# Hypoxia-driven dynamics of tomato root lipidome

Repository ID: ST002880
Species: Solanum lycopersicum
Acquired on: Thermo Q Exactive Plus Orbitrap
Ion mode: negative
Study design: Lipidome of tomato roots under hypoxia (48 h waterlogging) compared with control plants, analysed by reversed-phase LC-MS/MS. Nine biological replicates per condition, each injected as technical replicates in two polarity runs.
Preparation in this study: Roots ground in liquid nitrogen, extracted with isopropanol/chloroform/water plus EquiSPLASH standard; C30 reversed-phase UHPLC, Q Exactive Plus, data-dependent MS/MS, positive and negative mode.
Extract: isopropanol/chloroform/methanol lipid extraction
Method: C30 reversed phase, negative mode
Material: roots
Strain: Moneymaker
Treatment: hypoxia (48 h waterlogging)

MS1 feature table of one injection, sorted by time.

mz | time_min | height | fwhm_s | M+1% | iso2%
112.9801 | 20.21 | 1.5e5 | 14 | - | -
127.0387 | 20.21 | 6.0e4 | 4 | - | -
113.0230 | 20.22 | 1.7e5 | 4 | - | -
112.9443 | 20.22 | 1.3e5 | 4 | - | -
684.6148 | 20.28 | 2.4e5 | 9 | 48 | 15
752.6022 | 20.29 | 1.0e5 | 14 | - | -
947.5314 | 20.29 | 6.4e4 | 10 | 52 | 22
801.6113 | 20.32 | 1.1e5 | 11 | 20 | 7
113.0229 | 20.40 | 2.2e5 | 10 | - | -
810.5923 | 20.43 | 3.5e5 | 8 | 61 | 21
113.9248 | 20.43 | 3.4e5 | 3 | - | -
214.9087 | 20.43 | 6.0e4 | 24 | - | -
117.9177 | 20.44 | 2.7e5 | 8 | - | -
160.9173 | 20.44 | 2.5e5 | 27 | - | -
101.9323 | 20.44 | 2.5e5 | 28 | - | -
213.9101 | 20.44 | 2.2e5 | 24 | - | -
118.9255 | 20.44 | 1.5e5 | 27 | - | -
136.8904 | 20.44 | 1.3e5 | 23 | - | -
210.9158 | 20.44 | 1.1e5 | 26 | - | -
118.9351 | 20.44 | 9.0e4 | 31 | - | -
900.6703 | 20.44 | 8.0e4 | 10 | - | -
159.8928 | 20.44 | 7.0e4 | 29 | - | -
148.9177 | 20.44 | 6.6e4 | 25 | - | -
187.8880 | 20.44 | 6.4e4 | 31 | - | -
127.0387 | 20.44 | 6.4e4 | 6 | - | -
222.8777 | 20.45 | 3.6e5 | 28 | - | -
142.9278 | 20.45 | 3.5e5 | 7 | - | -
118.9228 | 20.45 | 3.3e5 | 25 | - | -
133.9223 | 20.45 | 3.0e5 | 2 | - | -
200.8582 | 20.45 | 1.8e5 | 22 | - | -
112.9800 | 20.45 | 1.8e5 | 9 | - | -
218.8774 | 20.45 | 1.1e5 | 29 | - | -
336.8556 | 20.45 | 1.0e5 | 25 | - | -
190.8875 | 20.45 | 9.2e4 | 29 | - | -
162.8924 | 20.45 | 8.9e4 | 32 | - | -
156.8938 | 20.45 | 6.1e4 | 30 | - | -
102.9305 | 20.45 | 6.0e4 | 23 | - | -
146.9206 | 20.46 | 1.5e5 | 25 | - | -
221.8783 | 20.46 | 1.3e5 | 30 | - | -
258.9007 | 20.47 | 4.8e5 | 22 | - | -
303.8984 | 20.47 | 6.4e4 | 23 | - | -
113.9249 | 20.48 | 3.8e5 | 24 | - | -
216.8791 | 20.48 | 1.7e5 | 31 | - | -
160.8916 | 20.48 | 7.2e4 | 30 | - | -
220.8770 | 20.48 | 2.3e5 | 29 | - | -
224.8798 | 20.48 | 1.3e5 | 29 | - | -
259.9006 | 20.48 | 1.2e5 | 22 | - | -
902.6946 | 20.48 | 9.7e4 | 12 | - | -
294.9503 | 20.48 | 8.4e4 | 19 | - | -
197.9624 | 20.48 | 7.8e4 | 18 | - | -
100.9446 | 20.48 | 6.2e4 | 10 | - | -
184.8890 | 20.48 | 6.1e4 | 20 | - | -
219.8781 | 20.50 | 2.0e5 | 30 | - | -
134.9206 | 20.50 | 8.3e4 | 30 | - | -
330.8569 | 20.50 | 6.8e4 | 21 | - | -
271.0160 | 20.54 | 1.2e5 | 19 | - | -
333.8560 | 20.54 | 6.2e4 | 24 | - | -
112.9461 | 20.55 | 1.7e5 | 13 | - | -
180.9723 | 20.55 | 8.2e4 | 18 | - | -
334.8546 | 20.55 | 7.1e4 | 21 | - | -
248.9603 | 20.58 | 2.4e5 | 16 | - | -
113.0229 | 20.58 | 2.1e5 | 3 | - | -
912.6701 | 20.58 | 2.0e5 | 9 | 48 | 20
158.9897 | 20.58 | 1.0e5 | 35 | - | -
112.9802 | 20.59 | 1.7e5 | 24 | - | -
188.8870 | 20.62 | 6.6e4 | 30 | - | -
884.6387 | 20.63 | 6.9e4 | 10 | 79 | 19
112.9450 | 20.64 | 1.6e5 | 4 | - | -
113.9875 | 20.65 | 5.4e5 | 6 | - | -
138.0184 | 20.66 | 1.4e5 | 94 | - | -
103.0386 | 20.66 | 1.3e5 | 357 | - | -
133.9223 | 20.67 | 3.2e5 | 24 | 10 | -
145.0494 | 20.67 | 2.1e5 | 232 | - | -
158.9688 | 20.67 | 6.5e4 | 6 | - | -
158.9677 | 20.67 | 6.4e4 | 23 | - | -
842.6074 | 20.69 | 1.1e5 | 10 | - | -
840.6027 | 20.71 | 4.1e5 | 11 | 61 | -
117.9177 | 20.71 | 2.0e5 | 7 | - | -
680.6181 | 20.71 | 8.6e4 | 11 | - | -
113.0235 | 20.73 | 1.9e5 | 4 | - | -
228.9937 | 20.75 | 8.6e4 | 738 | - | -
870.6231 | 20.77 | 4.8e5 | 12 | 56 | 17
113.0224 | 20.77 | 1.7e5 | 3 | - | -
112.9448 | 20.78 | 1.9e5 | 3 | - | -
112.9806 | 20.78 | 1.6e5 | 19 | - | -
112.9802 | 20.81 | 1.6e5 | 15 | - | -
900.6702 | 20.83 | 4.3e5 | 9 | 58 | 21
113.0233 | 20.83 | 2.0e5 | 4 | - | -
117.9177 | 20.83 | 1.7e5 | 6 | - | -
112.9809 | 20.83 | 1.3e5 | 7 | - | -
112.9454 | 20.86 | 1.8e5 | 7 | - | -
158.9896 | 20.87 | 7.1e4 | 2 | - | -
116.9195 | 20.89 | 4.1e5 | 3 | - | -
884.6860 | 20.89 | 8.7e4 | 10 | - | -
146.9223 | 20.91 | 1.2e5 | 42 | - | -
885.6876 | 20.91 | 5.9e4 | 10 | - | -
881.6515 | 20.93 | 5.1e5 | 10 | 64 | 18
843.6358 | 20.94 | 1.1e5 | 8 | - | -
113.0228 | 20.95 | 1.7e5 | 4 | - | -
844.6392 | 20.97 | 6.4e4 | 6 | - | -
856.6393 | 20.99 | 1.2e5 | 9 | - | -
855.6356 | 21.02 | 1.7e5 | 10 | - | -
812.6174 | 21.04 | 2.9e5 | 9 | 53 | 14
138.0184 | 21.05 | 1.6e5 | 21 | - | -
698.6307 | 21.05 | 8.1e4 | 9 | 48 | 16
113.0231 | 21.07 | 2.1e5 | 12 | - | -
112.9441 | 21.07 | 8.5e4 | 5 | - | -
158.9676 | 21.07 | 6.3e4 | 16 | - | -
112.9800 | 21.07 | 1.4e5 | 8 | - | -
176.9123 | 21.07 | 1.0e5 | 2 | - | -
158.9897 | 21.07 | 9.6e4 | 17 | - | -
127.0387 | 21.08 | 5.9e4 | 5 | - | -
134.8934 | 21.12 | 2.5e5 | 18 | - | -
117.9177 | 21.13 | 1.9e5 | 9 | - | -
294.9503 | 21.13 | 1.1e5 | 21 | - | -
136.8904 | 21.13 | 7.6e4 | 18 | - | -
160.8916 | 21.13 | 6.5e4 | 14 | - | -
127.0387 | 21.13 | 6.0e4 | 8 | - | -
156.9800 | 21.15 | 4.6e5 | 28 | - | -
710.6308 | 21.15 | 9.7e4 | 9 | 49 | -
158.9812 | 21.16 | 5.9e4 | 11 | - | -
334.8546 | 21.16 | 7.1e4 | 15 | - | -
259.9006 | 21.16 | 7.1e4 | 18 | - | -
778.6179 | 21.17 | 8.5e4 | 8 | - | -
222.8777 | 21.18 | 2.5e5 | 18 | - | -
112.9457 | 21.18 | 1.8e5 | 16 | - | -
100.9245 | 21.18 | 1.7e5 | 2 | 9 | -
317.0058 | 21.18 | 6.0e4 | 18 | - | -
219.8781 | 21.19 | 1.8e5 | 17 | - | -
190.8875 | 21.19 | 7.8e4 | 18 | - | -
258.9007 | 21.22 | 4.1e5 | 16 | - | -
118.9228 | 21.22 | 2.2e5 | 17 | - | -
114.9327 | 21.22 | 2.0e5 | 8 | - | -
220.8770 | 21.22 | 1.8e5 | 17 | - | -
216.8791 | 21.22 | 1.7e5 | 17 | - | -
200.8582 | 21.22 | 1.2e5 | 18 | - | -
224.8798 | 21.22 | 1.1e5 | 17 | - | -
218.8774 | 21.22 | 1.1e5 | 17 | - | -
336.8556 | 21.22 | 8.2e4 | 15 | 22 | -
158.9679 | 21.22 | 6.3e4 | 19 | - | -
271.0160 | 21.23 | 1.3e5 | 20 | - | -
221.8783 | 21.23 | 1.1e5 | 18 | - | -
146.9265 | 21.23 | 6.5e4 | 17 | - | -
188.8871 | 21.23 | 6.2e4 | 17 | - | -
142.9278 | 21.25 | 2.6e5 | 7 | - | -
197.9625 | 21.25 | 9.0e4 | 24 | - | -
158.9819 | 21.25 | 6.1e4 | 5 | - | -
112.9803 | 21.27 | 1.6e5 | 13 | - | -
248.9603 | 21.27 | 2.4e5 | 21 | 5 | -
888.6702 | 21.28 | 2.3e5 | 10 | 53 | 15
113.0233 | 21.31 | 2.1e5 | 5 | - | -
146.9223 | 21.32 | 1.0e5 | 22 | - | -
844.6392 | 21.33 | 2.0e5 | 9 | 38 | -
113.0220 | 21.35 | 8.9e4 | 3 | - | -
843.6359 | 21.39 | 3.6e5 | 8 | - | -
112.9802 | 21.40 | 1.3e5 | 10 | - | -
976.7377 | 21.40 | 1.1e5 | 10 | 55 | 19
740.6415 | 21.42 | 1.1e5 | 17 | 45 | -
698.6308 | 21.45 | 6.8e4 | 8 | 46 | -
854.6188 | 21.46 | 1.2e5 | 8 | - | -
808.6287 | 21.46 | 1.1e5 | 8 | 55 | -
112.9809 | 21.49 | 1.5e5 | 11 | - | -
158.9897 | 21.49 | 9.3e4 | 14 | - | -
334.8547 | 21.52 | 9.7e4 | 12 | - | -
142.9278 | 21.54 | 3.2e5 | 24 | - | -
101.9323 | 21.54 | 2.2e5 | 26 | - | -
112.9458 | 21.54 | 1.7e5 | 15 | - | -
112.9801 | 21.54 | 1.6e5 | 19 | - | -
916.7099 | 21.54 | 1.5e5 | 14 | 49 | -
113.0238 | 21.54 | 1.4e5 | 6 | - | -
261.9141 | 21.54 | 1.1e5 | 28 | - | -
333.8560 | 21.54 | 1.0e5 | 13 | - | -
330.8570 | 21.54 | 9.7e4 | 10 | - | -
212.8490 | 21.54 | 8.3e4 | 11 | - | -
335.8560 | 21.54 | 8.2e4 | 8 | - | -
280.8984 | 21.54 | 6.8e4 | 9 | - | -
200.8582 | 21.55 | 5.3e5 | 7 | - | -
160.9173 | 21.55 | 3.1e5 | 20 | - | -
259.9006 | 21.55 | 2.7e5 | 7 | 7 | -
136.8904 | 21.55 | 2.6e5 | 11 | - | -
117.9177 | 21.55 | 2.4e5 | 20 | - | -
213.9101 | 21.55 | 2.0e5 | 25 | - | -
336.8556 | 21.55 | 1.6e5 | 10 | 18 | 45
146.9206 | 21.55 | 1.4e5 | 14 | - | -
201.8584 | 21.55 | 1.1e5 | 7 | - | -
810.5560 | 21.55 | 1.0e5 | 7 | 56 | 27
135.8936 | 21.55 | 9.1e4 | 14 | - | -
158.9675 | 21.55 | 7.2e4 | 21 | - | -
150.8884 | 21.55 | 7.2e4 | 11 | - | -
332.8550 | 21.55 | 6.8e4 | 9 | - | -
303.8985 | 21.55 | 6.5e4 | 10 | 27 | -
256.9062 | 21.56 | 1.1e5 | 9 | - | -
274.8959 | 21.56 | 8.4e4 | 11 | 29 | -
199.8504 | 21.56 | 7.7e4 | 9 | - | -
260.8990 | 21.56 | 6.6e4 | 9 | - | -
214.9087 | 21.56 | 6.0e4 | 26 | - | -
112.9445 | 21.57 | 1.3e5 | 10 | - | -
664.6244 | 21.57 | 7.7e4 | 9 | 43 | -
115.9236 | 21.57 | 6.0e4 | 23 | - | -
114.9327 | 21.59 | 2.6e5 | 24 | - | -
112.9460 | 21.60 | 1.8e5 | 2 | - | -
727.6214 | 21.60 | 7.7e4 | 11 | 50 | -
158.9811 | 21.60 | 6.6e4 | 20 | - | -
113.9875 | 21.63 | 5.1e5 | 3 | - | -
112.9447 | 21.63 | 1.5e5 | 4 | - | -
112.9899 | 21.64 | 6.0e4 | 19 | - | -
145.0495 | 21.67 | 2.1e5 | 56 | - | -
898.6543 | 21.68 | 1.5e5 | 8 | 50 | 19
103.0386 | 21.69 | 1.3e5 | 80 | - | -
869.6517 | 21.69 | 9.4e4 | 9 | 58 | -
158.9812 | 21.69 | 6.2e4 | 13 | - | -
112.9803 | 21.71 | 1.4e5 | 9 | - | -
882.6548 | 21.71 | 1.4e5 | 9 | 32 | -
294.9503 | 21.74 | 9.4e4 | 12 | - | -
881.6516 | 21.75 | 2.2e5 | 8 | - | -
158.9680 | 21.75 | 6.2e4 | 13 | - | -
113.9875 | 21.76 | 5.3e5 | 9 | - | -
112.9802 | 21.76 | 1.5e5 | 10 | - | -
112.9441 | 21.76 | 9.8e4 | 4 | - | -
112.9802 | 21.78 | 1.9e5 | 8 | - | -
740.6414 | 21.83 | 6.8e4 | 9 | 56 | 15
585.5253 | 21.84 | 9.9e4 | 13 | - | -
800.6178 | 21.86 | 3.7e5 | 9 | 48 | 15
112.9801 | 21.86 | 1.7e5 | 6 | - | -
808.6287 | 21.86 | 1.0e5 | 7 | 43 | 15
113.0230 | 21.88 | 2.1e5 | 6 | - | -
112.9895 | 21.88 | 8.0e4 | 31 | - | -
112.9803 | 21.91 | 1.5e5 | 19 | - | -
112.9462 | 21.92 | 1.3e5 | 5 | - | -
248.9603 | 21.97 | 4.4e5 | 15 | 5 | -
231.9313 | 21.97 | 2.0e5 | 28 | - | -
290.8657 | 21.97 | 8.5e4 | 31 | - | -
287.8662 | 21.97 | 7.2e4 | 10 | - | -
216.8791 | 22.00 | 4.4e5 | 11 | - | -
218.8774 | 22.00 | 2.4e5 | 11 | - | -
271.0160 | 22.00 | 2.1e5 | 10 | - | -
190.8876 | 22.00 | 2.1e5 | 11 | - | -
162.8924 | 22.00 | 1.5e5 | 19 | - | -
187.8880 | 22.00 | 1.5e5 | 9 | - | -
160.8916 | 22.00 | 1.0e5 | 11 | - | -
156.8938 | 22.00 | 9.5e4 | 21 | - | -
192.8896 | 22.00 | 8.4e4 | 11 | - | -
280.8983 | 22.00 | 8.0e4 | 11 | - | -
160.9344 | 22.00 | 6.8e4 | 9 | - | -
342.8550 | 22.00 | 6.8e4 | 23 | - | -
317.0058 | 22.00 | 6.4e4 | 20 | - | -
288.8649 | 22.00 | 6.3e4 | 13 | - | -
161.8930 | 22.00 | 6.2e4 | 10 | - | -
341.8574 | 22.00 | 6.0e4 | 23 | - | -
219.8782 | 22.03 | 4.9e5 | 11 | - | -
221.8784 | 22.03 | 3.4e5 | 10 | - | -
224.8798 | 22.03 | 3.4e5 | 9 | - | -
133.9223 | 22.03 | 3.2e5 | 15 | - | -
188.8871 | 22.03 | 1.4e5 | 11 | - | -
146.9213 | 22.03 | 1.4e5 | 29 | - | -
197.9625 | 22.03 | 1.4e5 | 10 | - | -
184.8890 | 22.03 | 1.3e5 | 11 | 15 | 63
294.9503 | 22.03 | 1.1e5 | 21 | 15 | -
196.8783 | 22.03 | 1.1e5 | 8 | - | -
159.8928 | 22.03 | 1.1e5 | 15 | - | -
212.8491 | 22.03 | 1.0e5 | 12 | - | -
145.9256 | 22.03 | 9.0e4 | 19 | - | -
189.8882 | 22.03 | 9.0e4 | 11 | - | -
206.8502 | 22.03 | 7.5e4 | 11 | - | -
194.8775 | 22.03 | 7.1e4 | 8 | - | -
332.8550 | 22.03 | 6.8e4 | 10 | - | -
193.8787 | 22.03 | 6.5e4 | 8 | - | -
303.8985 | 22.03 | 6.4e4 | 12 | 20 | -
158.8922 | 22.03 | 6.1e4 | 11 | - | -
158.9810 | 22.03 | 6.0e4 | 12 | - | -
200.8582 | 22.05 | 3.6e5 | 9 | - | -
136.8904 | 22.05 | 2.1e5 | 11 | - | -
336.8557 | 22.05 | 1.7e5 | 18 | - | -
334.8548 | 22.05 | 1.3e5 | 10 | - | -
330.8570 | 22.05 | 1.1e5 | 11 | - | -
256.9063 | 22.05 | 1.1e5 | 10 | - | -
201.8584 | 22.05 | 8.4e4 | 10 | - | -
338.8577 | 22.05 | 8.0e4 | 12 | - | -
335.8560 | 22.05 | 7.5e4 | 19 | - | -
210.8484 | 22.05 | 7.0e4 | 12 | - | -
209.8493 | 22.05 | 6.0e4 | 15 | - | -
259.9007 | 22.07 | 2.4e5 | 9 | - | -
333.8560 | 22.07 | 1.1e5 | 18 | - | -
260.8991 | 22.07 | 6.5e4 | 8 | - | -
158.9688 | 22.07 | 6.1e4 | 8 | - | -
113.0233 | 22.08 | 2.0e5 | 3 | - | -
131.0337 | 22.08 | 1.1e5 | 86 | - | -
158.9897 | 22.08 | 1.1e5 | 44 | - | -
135.8936 | 22.08 | 7.9e4 | 11 | - | -
274.8958 | 22.08 | 7.5e4 | 18 | - | -
895.6673 | 22.10 | 1.3e5 | 8 | 58 | 20
127.0387 | 22.11 | 6.4e4 | 6 | - | -
113.0223 | 22.12 | 1.6e5 | 2 | - | -
112.9450 | 22.13 | 1.7e5 | 9 | - | -
585.5255 | 22.14 | 2.3e5 | 9 | 43 | 13
112.9883 | 22.14 | 1.9e5 | 32 | - | -
434.3723 | 22.14 | 8.2e4 | 13 | 22 | -
808.6134 | 22.14 | 6.4e4 | 11 | 76 | -
158.9675 | 22.15 | 6.0e4 | 14 | - | -
113.0229 | 22.16 | 1.8e5 | 11 | - | -
214.9087 | 22.16 | 6.5e4 | 20 | - | -
762.6234 | 22.16 | 6.4e4 | 8 | 48 | -
694.6359 | 22.17 | 2.3e5 | 8 | 56 | 14
113.9875 | 22.18 | 5.7e5 | 11 | - | -
142.9278 | 22.18 | 3.5e5 | 3 | - | -
210.9159 | 22.18 | 1.2e5 | 20 | - | -
158.9680 | 22.18 | 6.8e4 | 9 | - | -
158.9812 | 22.18 | 6.3e4 | 10 | - | -
158.9091 | 22.18 | 6.0e4 | 13 | - | -
160.8916 | 22.19 | 6.4e4 | 7 | - | -
113.0238 | 22.20 | 9.7e4 | 12 | - | -
117.9177 | 22.21 | 2.2e5 | 7 | - | -
112.9807 | 22.21 | 1.4e5 | 10 | - | -
112.9463 | 22.21 | 1.2e5 | 6 | - | -
158.9687 | 22.21 | 6.0e4 | 7 | - | -
156.9800 | 22.22 | 5.0e5 | 21 | - | -
113.9249 | 22.22 | 3.8e5 | 20 | - | -
130.9277 | 22.22 | 1.6e5 | 20 | - | -
102.9305 | 22.22 | 6.1e4 | 20 | - | -
115.8794 | 22.22 | 6.1e4 | 21 | - | -
133.9223 | 22.23 | 3.6e5 | 6 | 9 | -
142.9278 | 22.23 | 3.6e5 | 3 | - | -
433.3687 | 22.23 | 2.8e5 | 12 | - | -
838.6303 | 22.23 | 2.4e5 | 7 | 54 | 16
101.9323 | 22.23 | 2.4e5 | 20 | - | -
213.9102 | 22.23 | 2.3e5 | 21 | - | -
118.9255 | 22.23 | 1.4e5 | 20 | - | -
792.6340 | 22.23 | 1.3e5 | 5 | 47 | -
118.9351 | 22.23 | 7.7e4 | 21 | - | -
101.9227 | 22.23 | 6.7e4 | 20 | - | -
158.9814 | 22.23 | 6.5e4 | 4 | - | -
115.9236 | 22.23 | 6.0e4 | 20 | - | -
724.6464 | 22.25 | 3.3e5 | 5 | 52 | 12
228.9054 | 22.25 | 1.6e5 | 56 | - | -
145.0495 | 22.30 | 1.8e5 | 3 | - | -
112.9801 | 22.31 | 8.6e4 | 6 | - | -
145.0495 | 22.35 | 1.8e5 | 4 | - | -
146.9223 | 22.38 | 1.3e5 | 15 | 3 | -
113.0231 | 22.39 | 1.0e5 | 5 | 4 | -
883.6670 | 22.43 | 2.1e5 | 14 | 62 | 22
145.0494 | 22.43 | 1.6e5 | 2 | - | -
113.0233 | 22.44 | 9.8e4 | 1 | - | -
145.0494 | 22.45 | 1.8e5 | 4 | - | -
832.6393 | 22.48 | 4.0e5 | 9 | - | -
113.0229 | 22.50 | 1.4e5 | 6 | - | -
833.6424 | 22.50 | 1.3e5 | 8 | 21 | -
113.9875 | 22.51 | 2.7e5 | 12 | - | -
112.9446 | 22.53 | 8.6e4 | 2 | - | -
112.9802 | 22.53 | 8.2e4 | 13 | - | -
116.9194 | 22.54 | 2.2e5 | 2 | - | -
146.9223 | 22.57 | 1.5e5 | 8 | - | -
712.6464 | 22.58 | 2.2e5 | 9 | 51 | 11
780.6338 | 22.62 | 7.4e4 | 7 | 47 | 13
112.9451 | 22.64 | 1.3e5 | 9 | - | -
143.0702 | 22.64 | 6.7e4 | 38 | - | -
147.9200 | 22.66 | 8.7e4 | 102 | - | -
113.0238 | 22.69 | 1.5e5 | 5 | - | -
113.0227 | 22.70 | 1.9e5 | 11 | - | -
112.9800 | 22.70 | 1.6e5 | 14 | - | -
112.9462 | 22.70 | 1.2e5 | 2 | - | -
158.9808 | 22.70 | 5.9e4 | 17 | - | -
792.6338 | 22.71 | 2.1e5 | 8 | 49 | 15
838.6235 | 22.73 | 1.4e5 | 9 | 66 | 30
224.8798 | 22.75 | 1.4e5 | 23 | - | -
114.9327 | 22.75 | 2.9e5 | 25 | - | -
871.6672 | 22.75 | 1.0e5 | 9 | 57 | 25
148.9177 | 22.75 | 8.8e4 | 134 | - | -
146.9265 | 22.75 | 8.0e4 | 25 | - | -
214.9087 | 22.75 | 7.0e4 | 24 | - | -
127.0387 | 22.75 | 6.6e4 | 4 | - | -
335.8561 | 22.75 | 6.0e4 | 23 | - | -
113.9875 | 22.77 | 5.5e5 | 20 | - | -
156.9800 | 22.77 | 5.3e5 | 25 | - | -
101.9323 | 22.77 | 2.4e5 | 24 | - | -
433.3687 | 22.77 | 2.4e5 | 28 | 36 | 9
130.9277 | 22.77 | 1.6e5 | 25 | - | -
136.8904 | 22.77 | 1.5e5 | 22 | - | -
112.9806 | 22.77 | 1.5e5 | 7 | - | -
145.9255 | 22.77 | 9.4e4 | 23 | - | -
159.0384 | 22.77 | 6.5e4 | 15 | - | -
101.9227 | 22.77 | 6.5e4 | 25 | - | -
115.9236 | 22.77 | 6.4e4 | 24 | - | -
115.9592 | 22.77 | 6.4e4 | 23 | - | -
115.9151 | 22.77 | 5.9e4 | 11 | - | -
113.9249 | 22.78 | 4.1e5 | 15 | - | -
117.9177 | 22.78 | 3.0e5 | 18 | - | -
146.9207 | 22.78 | 1.7e5 | 18 | - | -
145.9300 | 22.78 | 1.4e5 | 25 | - | -
102.9305 | 22.78 | 6.2e4 | 13 | - | -
142.9278 | 22.79 | 3.5e5 | 13 | - | -
160.9173 | 22.79 | 2.6e5 | 24 | - | -
131.9144 | 22.79 | 1.6e5 | 25 | - | -
845.6510 | 22.79 | 6.1e4 | 11 | 68 | -
258.9007 | 22.80 | 5.4e5 | 23 | - | -
134.8934 | 22.80 | 4.3e5 | 24 | - | -
133.9223 | 22.80 | 3.7e5 | 24 | - | -
222.8777 | 22.80 | 3.2e5 | 24 | - | -
213.9101 | 22.80 | 2.5e5 | 25 | - | -
200.8582 | 22.80 | 2.3e5 | 21 | - | -
100.9245 | 22.80 | 2.2e5 | 4 | - | -
